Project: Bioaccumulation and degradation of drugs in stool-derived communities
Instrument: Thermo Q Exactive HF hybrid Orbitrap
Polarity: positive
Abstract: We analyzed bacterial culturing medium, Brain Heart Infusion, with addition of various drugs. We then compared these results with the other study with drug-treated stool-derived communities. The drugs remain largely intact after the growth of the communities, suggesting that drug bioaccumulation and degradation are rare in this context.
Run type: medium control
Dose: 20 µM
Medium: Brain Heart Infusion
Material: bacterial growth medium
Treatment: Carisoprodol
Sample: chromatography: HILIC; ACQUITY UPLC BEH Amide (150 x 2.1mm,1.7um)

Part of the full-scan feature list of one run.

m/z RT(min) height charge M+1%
384.1877 2.88 1.2e6 - -
435.2082 2.88 1.2e6 - -
589.2826 2.88 1.1e6 - -
444.2814 2.88 1.0e6 1 22
111.5616 2.88 1.0e6 - -
198.0874 2.88 9.7e5 - -
465.2016 2.88 9.0e5 - -
381.2132 2.88 8.9e5 - -
325.0432 2.88 8.3e5 - -
626.3869 2.88 8.2e5 - -
250.1656 2.88 8.2e5 - -
460.2746 2.88 8.1e5 - -
422.7354 2.88 6.9e5 - -
349.1905 2.88 5.8e5 - -
474.2674 2.88 5.7e5 - -
318.2028 2.88 5.1e5 - -
421.1925 2.88 4.5e5 - -
373.1831 2.88 4.5e5 - -
280.1653 2.88 3.5e5 - -
549.3035 2.89 3.7e6 1 30
360.6875 2.89 2.5e6 2 40
402.2461 2.89 2.2e6 1 29
422.2505 2.89 2.0e6 1 29
345.1768 2.89 1.8e6 - -
383.2037 2.89 1.2e6 - -
546.2402 2.89 1.2e6 1 32
425.7249 2.89 1.1e6 - -
476.1614 2.89 9.5e5 - -
489.2309 2.89 9.2e5 - -
462.2195 2.89 8.7e5 - -
764.3651 2.89 7.5e5 - -
372.1880 2.89 6.9e5 - -
548.2926 2.89 6.6e5 - -
486.2924 2.89 6.1e5 - -
547.2906 2.89 5.8e5 - -
61.5446 2.89 5.7e5 - -
612.3721 2.89 5.6e5 - -
318.6772 2.89 5.4e5 - -
68.5461 2.89 5.4e5 - -
499.2988 2.89 5.3e5 - -
229.1547 2.89 5.1e5 - -
224.1394 2.89 5.0e5 - -
61.5456 2.89 4.6e5 - -
68.5472 2.89 4.0e5 - -
608.2957 2.89 4.0e5 - -
247.1782 2.89 3.9e5 - -
437.2143 2.89 3.8e5 - -
295.0959 2.89 3.5e5 - -
224.6230 2.89 3.5e5 - -
297.1924 2.89 3.3e5 - -
413.2144 2.89 3.3e5 - -
679.3526 2.89 3.7e6 1 40
331.2089 2.89 3.5e6 - -
382.6859 2.89 2.5e6 2 53
180.0867 2.89 2.3e6 - -
348.1404 2.89 1.8e6 - -
275.1551 2.89 1.4e6 2 37
312.1669 2.89 1.4e6 - -
412.2188 2.89 1.0e6 - -
413.7629 2.89 8.8e5 - -
225.1235 2.89 8.2e5 - -
455.2252 2.89 7.8e5 1 43
386.2036 2.89 7.7e5 - -
521.2768 2.89 7.0e5 - -
263.6347 2.89 5.9e5 - -
257.1609 2.89 5.6e5 - -
370.1724 2.89 5.3e5 - -
725.3587 2.89 3.6e5 - -
205.0820 2.90 4.2e6 1 7
338.1824 2.90 3.3e6 1 18
189.1347 2.90 3.1e6 - -
163.0714 2.90 2.8e6 - -
74.0241 2.90 2.4e6 - -
201.0870 2.90 1.6e6 - -
188.1394 2.90 1.0e6 - -
485.7719 2.90 9.7e5 - -
489.2767 2.90 9.0e5 - -
545.2560 2.90 8.8e5 - -
406.1821 2.90 8.5e5 - -
504.2484 2.90 8.1e5 - -
802.4457 2.90 7.6e5 1 50
187.0713 2.90 7.4e5 - -
323.1450 2.90 6.1e5 - -
401.1781 2.90 5.2e5 - -
383.1666 2.90 5.1e5 - -
275.1351 2.90 4.7e5 - -
363.2007 2.90 4.5e5 - -
621.8186 2.90 4.4e5 - -
240.0974 2.90 4.1e5 - -
728.6969 2.90 4.0e5 3 102
310.1763 2.91 4.5e6 1 13
328.1062 2.91 3.5e6 - -
646.6616 2.91 3.3e6 3 116
259.1401 2.91 3.3e6 - -
178.0710 2.91 3.3e6 - -
373.1718 2.91 3.0e6 1 18
631.2758 2.91 1.6e6 - -
405.7111 2.91 1.2e6 2 45
208.0816 2.91 1.1e6 - -
306.1295 2.91 8.3e5 - -
368.6976 2.91 8.1e5 2 39
522.2662 2.91 7.3e5 - -
304.6517 2.91 7.2e5 - -
339.1401 2.91 5.7e5 - -
523.2250 2.91 5.3e5 - -
700.3252 2.91 5.1e5 - -
449.1880 2.91 4.6e5 - -
185.1160 2.91 4.2e5 - -
544.7729 2.91 4.2e5 - -
401.7254 2.91 4.1e5 - -
279.1979 2.91 3.9e5 - -
235.0925 2.91 4.7e6 1 11
295.1138 2.91 4.2e6 1 12
282.1185 2.91 3.4e6 - -
324.0593 2.91 3.3e6 - -
133.5843 2.91 2.7e6 - -
204.0980 2.91 2.4e6 - -
220.0816 2.91 1.9e6 - -
274.1035 2.91 1.6e6 - -
192.0867 2.91 1.6e6 - -
231.0977 2.91 1.3e6 - -
561.2513 2.91 1.2e6 - -
408.2094 2.91 1.2e6 - -
112.0508 2.91 1.2e6 - -
411.1615 2.91 9.1e5 - -
546.2880 2.91 7.1e5 - -
556.2990 2.91 6.9e5 - -
389.2153 2.91 6.4e5 - -
222.0972 2.91 5.9e5 - -
347.1562 2.91 5.7e5 - -
191.0663 2.91 5.3e5 - -
388.1828 2.91 5.1e5 - -
336.6912 2.91 4.8e5 - -
334.1247 2.91 4.6e5 - -
886.4164 2.91 4.6e5 - -
157.6102 2.91 4.4e5 - -
667.3312 2.91 4.1e5 - -
470.2488 2.91 3.4e5 - -
305.1455 2.92 3.5e6 1 13
262.1035 2.92 2.6e6 - -
250.0923 2.92 2.4e6 - -
161.1285 2.92 2.1e6 - -
238.0922 2.92 1.5e6 - -
259.0926 2.92 1.5e6 - -
309.1294 2.92 1.2e6 - -
381.7108 2.92 1.2e6 2 43
292.1029 2.92 1.0e6 - -
344.2004 2.92 8.9e5 - -
253.0855 2.92 8.8e5 - -
555.2048 2.92 8.4e5 - -
378.1508 2.92 7.8e5 - -
323.6652 2.92 7.7e5 2 45
249.1452 2.92 6.8e5 - -
264.1193 2.92 6.3e5 - -
277.6563 2.92 6.2e5 - -
590.2993 2.92 5.8e5 2 89
353.1558 2.92 5.7e5 - -
317.1457 2.92 4.9e5 - -
392.1664 2.92 4.3e5 - -
172.1081 2.92 4.1e5 - -
197.0922 2.92 4.1e5 - -
445.2772 2.92 3.9e5 - -
171.1128 2.92 3.7e5 - -
349.1721 2.92 3.5e5 - -
484.2515 2.92 3.5e5 - -
441.2096 2.92 3.4e5 - -
276.1191 2.93 4.7e6 1 10
143.1054 2.93 3.8e6 - -
253.1296 2.93 3.7e6 1 12
303.2028 2.93 3.6e6 1 15
136.5896 2.93 3.0e6 - -
285.2035 2.93 2.8e6 - -
374.2394 2.93 1.8e6 - -
646.3231 2.93 1.7e6 - -
313.1747 2.93 1.1e6 - -
404.2505 2.93 1.1e6 - -
361.2081 2.93 1.1e6 - -
432.2445 2.93 8.5e5 - -
152.0567 2.93 7.8e5 - -
435.1726 2.93 7.8e5 - -
436.2408 2.93 7.4e5 - -
389.1667 2.93 5.4e5 - -
265.1947 2.93 5.3e5 - -
380.2030 2.93 5.2e5 - -
143.6074 2.93 5.0e5 - -
395.2043 2.93 4.8e5 - -
414.1275 2.93 4.0e5 - -
342.1775 2.93 3.7e5 - -
272.1718 2.93 4.6e6 1 10
476.1992 2.93 4.3e6 1 17
364.0654 2.93 3.8e6 - -
446.2608 2.93 3.7e6 1 17
234.1085 2.93 3.7e6 1 11
157.0744 2.93 3.3e6 - -
361.2198 2.93 1.5e6 - -
589.3099 2.93 1.5e6 2 58
695.6730 2.93 1.3e6 3 122
95.0607 2.93 1.2e6 - -
221.0768 2.93 1.1e6 - -
400.7188 2.93 9.7e5 - -
408.2342 2.93 9.2e5 - -
251.1917 2.93 7.1e5 - -
476.2716 2.93 5.7e5 - -
195.1234 2.93 5.4e5 - -
446.7352 2.93 4.7e5 - -
333.2134 2.94 4.8e6 1 17
260.1719 2.94 1.5e6 - -
83.0608 2.94 9.3e5 - -
414.2464 2.94 9.3e5 - -
93.0451 2.94 8.5e5 - -
290.2075 2.94 8.2e5 - -
265.2389 2.94 6.6e5 - -
272.1899 2.94 5.8e5 - -
440.2378 2.94 5.4e5 - -
111.0556 2.94 4.2e5 - -
158.0925 2.95 3.6e6 - -
257.1973 2.95 2.2e6 - -
400.2306 2.95 1.5e6 - -
675.2836 2.95 1.3e6 1 33
675.3312 2.95 1.3e6 - -
193.0820 2.95 1.3e6 - -
261.1193 2.95 1.1e6 - -
181.1566 2.95 9.2e5 - -
457.2769 2.95 2.1e6 - -
336.1403 2.95 1.7e6 - -
252.1344 2.95 1.5e6 - -
175.7698 2.95 1.5e6 - -
582.3019 2.95 1.3e6 2 75
322.7082 2.95 1.2e6 - -
275.1791 2.95 8.1e5 - -
574.8066 2.95 7.8e5 - -
258.1869 2.95 7.6e5 - -
241.1295 2.95 7.0e5 - -
85.0764 2.95 4.5e5 - -
197.1009 2.95 3.6e5 - -
263.0876 2.96 2.8e6 - -
577.2470 2.96 2.3e6 - -
669.3517 2.96 1.5e6 2 63
112.0872 2.96 1.3e6 - -
174.1350 2.96 1.2e6 - -
112.0759 2.96 1.1e6 - -
315.2028 2.96 1.0e6 - -
388.2307 2.96 7.4e5 - -
329.1936 2.96 6.0e5 - -
734.8711 2.96 5.8e5 2 69
572.3402 2.96 3.6e5 - -
138.1366 2.97 3.0e6 - -
372.2244 2.97 2.8e6 - -
293.2185 2.97 2.2e6 - -
317.1933 2.97 2.2e6 - -
360.2243 2.97 1.5e6 - -
313.1871 2.97 1.4e6 - -
101.1076 2.97 1.1e6 - -
191.0662 2.97 9.6e5 - -
438.7361 2.97 9.3e5 - -
301.1869 2.97 9.1e5 - -
92.1314 2.97 8.9e5 - -
147.6138 2.97 8.3e5 - -
131.0836 2.97 8.1e5 - -
102.0917 2.97 8.0e5 - -
517.2735 2.97 6.6e5 - -
533.2943 2.97 5.9e5 - -
169.0946 2.97 5.8e5 - -
487.7791 2.97 5.6e5 - -
257.2337 2.97 3.3e6 - -
490.2147 2.97 2.9e6 - -
247.6581 2.97 2.8e6 - -
611.3041 2.97 1.0e6 2 59
146.6143 2.97 8.3e5 - -
499.1167 2.97 7.2e5 - -
207.6268 2.97 7.0e5 - -
113.0712 2.97 4.8e5 - -
61.5384 2.97 4.7e5 - -
475.2879 2.97 3.7e5 - -
430.2412 2.98 3.7e6 1 26
289.1871 2.98 2.8e6 - -
494.3089 2.98 2.7e6 1 30
396.2368 2.98 2.5e6 2 58
70.0657 2.98 1.6e6 - -
257.1790 2.98 9.9e5 - -
390.2346 2.98 8.6e5 - -
201.1236 2.98 6.0e5 - -
120.6073 2.98 5.6e5 - -
609.2999 2.98 5.5e5 - -
431.2615 2.98 4.5e5 - -
391.1461 2.99 2.7e6 - -
257.1245 2.99 2.5e6 - -
391.2012 2.99 1.8e6 1 22
285.1195 2.99 1.7e6 - -
558.3245 2.99 1.4e6 - -
347.2042 2.99 1.2e6 - -
493.1783 2.99 1.2e6 - -
260.0530 2.99 1.2e6 - -
657.3284 2.99 1.1e6 2 84
533.2743 2.99 1.1e6 - -
402.2342 2.99 1.0e6 - -
477.7511 2.99 8.5e5 2 69
447.2567 2.99 8.5e5 - -
219.1472 2.99 8.1e5 - -
425.2622 2.99 7.6e5 - -
411.2171 2.99 6.7e5 - -
461.2724 2.99 5.0e5 - -
331.1975 2.99 5.0e5 - -
321.1407 2.99 3.5e6 1 13
213.0983 2.99 2.8e6 - -
319.1977 2.99 2.7e6 1 13
522.7643 2.99 1.8e6 2 50
262.1035 2.99 1.6e6 - -
219.1341 2.99 1.6e6 - -
662.8228 2.99 1.5e6 2 80
416.2982 2.99 1.3e6 - -
416.2260 2.99 1.2e6 - -
695.3427 2.99 8.8e5 - -
314.1462 2.99 8.7e5 - -
249.0719 2.99 8.2e5 - -
534.2524 2.99 7.2e5 - -
439.5903 2.99 6.6e5 - -
64.0327 2.99 6.3e5 - -
267.1567 2.99 5.3e5 - -
384.2064 2.99 5.2e5 - -
213.1345 2.99 5.0e5 - -
287.1482 2.99 4.7e5 - -
80.0499 2.99 4.3e5 - -
353.1751 2.99 4.1e5 - -
318.1774 2.99 3.9e5 - -
239.6479 2.99 3.8e5 - -
417.2456 2.99 3.8e5 - -
406.2188 2.99 3.6e5 - -
127.0868 2.99 3.5e5 - -
64.0884 2.99 3.5e5 - -
208.6527 3.00 4.0e6 2 16
347.1929 3.00 3.6e6 1 14
266.1789 3.00 3.4e6 2 20
319.1614 3.00 2.2e6 - -
318.1298 3.00 1.8e6 - -
375.1990 3.00 1.7e6 - -
222.6558 3.00 1.6e6 - -
473.2723 3.00 1.4e6 - -
578.7962 3.00 1.2e6 2 49
221.0770 3.00 1.2e6 - -
662.3175 3.00 9.0e5 - -
418.2294 3.00 7.2e5 - -
226.0824 3.00 7.2e5 - -
406.1574 3.00 7.1e5 - -
225.6450 3.00 6.3e5 - -
311.6873 3.00 5.8e5 - -
291.1741 3.00 5.7e5 - -
258.1746 3.00 5.7e5 - -
588.2921 3.00 5.5e5 - -
445.3138 3.00 5.3e5 - -
211.6420 3.00 4.5e5 - -
548.2940 3.00 4.2e5 - -
457.7749 3.00 3.7e5 - -
333.1885 3.01 2.3e6 - -
251.1667 3.01 2.0e6 2 26
388.2920 3.01 1.7e6 1 17
194.6497 3.01 1.6e6 2 22
294.1483 3.01 1.4e6 - -
489.2668 3.01 1.0e6 - -
349.2073 3.01 7.2e5 - -
322.1544 3.01 6.9e5 - -
323.2002 3.01 6.6e5 - -
376.1464 3.01 6.5e5 - -
230.1683 3.01 6.4e5 - -
233.1245 3.01 5.8e5 - -
287.2443 3.01 5.6e5 - -
342.1411 3.01 4.2e5 - -
349.7180 3.01 3.6e5 - -
270.1198 3.02 2.8e6 1 13
338.5130 3.02 1.6e6 3 60
649.8203 3.02 1.5e6 2 80
523.7537 3.02 1.3e6 2 56
346.2088 3.02 1.1e6 - -
163.1078 3.02 1.0e6 - -
409.7351 3.02 7.3e5 - -
374.2151 3.02 6.7e5 - -
405.2105 3.02 6.7e5 - -
244.1716 3.02 6.5e5 - -
279.6772 3.02 6.2e5 - -
429.2460 3.02 5.2e5 - -
390.2103 3.02 5.1e5 - -
256.6450 3.02 4.5e5 - -
459.3293 3.02 4.0e5 - -
349.2172 3.02 3.9e5 - -
663.8259 3.02 3.8e5 - -
327.6823 3.02 4.8e6 2 30
377.1306 3.02 4.1e6 1 15
361.1832 3.02 1.6e6 - -
205.1185 3.02 1.5e6 - -
467.7412 3.02 1.2e6 2 60
277.1507 3.02 1.1e6 - -
215.6480 3.02 1.0e6 - -
377.2032 3.02 9.8e5 - -
237.1759 3.02 9.3e5 - -
360.1989 3.02 8.4e5 - -
414.2170 3.02 8.2e5 2 49
654.3578 3.02 7.8e5 - -
473.3452 3.02 7.8e5 - -
287.1773 3.02 7.5e5 2 41
363.1991 3.02 5.8e5 - -
